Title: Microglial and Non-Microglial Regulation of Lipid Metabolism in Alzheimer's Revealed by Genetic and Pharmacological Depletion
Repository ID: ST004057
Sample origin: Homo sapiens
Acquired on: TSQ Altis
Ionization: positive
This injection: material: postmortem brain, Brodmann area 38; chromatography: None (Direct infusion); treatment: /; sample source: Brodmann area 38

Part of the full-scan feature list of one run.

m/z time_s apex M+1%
705.5 55 7.4e5 -
704.6 55 7.3e5 -
610.9 55 7.2e5 -
744.8 55 6.8e5 -
677.8 55 6.5e5 -
576.7 55 5.6e5 -
773.1 55 5.2e5 -
814.8 56 9.1e5 -
610.2 56 6.1e5 -
842.3 56 6.0e5 -
586.2 56 6.0e5 -
694.7 57 1.2e6 -
587.6 57 8.9e5 -
633.9 57 7.9e5 -
573.0 57 7.2e5 -
605.5 57 6.9e5 -
863.8 57 6.3e5 76
829.8 57 5.7e5 -
806.4 57 4.9e5 -
700.4 58 8.1e5 -
990.2 58 5.2e5 -
990.8 58 5.0e5 81
802.7 59 9.6e5 -
689.6 59 8.0e5 -
840.8 59 7.5e5 -
771.3 59 5.9e5 -
547.3 59 5.8e5 -
663.5 59 5.7e5 -
749.2 59 5.5e5 -
727.8 59 5.0e5 -
779.4 60 8.5e5 -
753.8 60 8.0e5 -
687.2 60 5.9e5 -
611.5 60 5.6e5 -
636.7 60 5.3e5 -
758.1 301 1.0e6 -
630.1 301 8.8e5 -
704.8 301 7.2e5 -
613.9 301 6.5e5 -
649.1 301 6.4e5 -
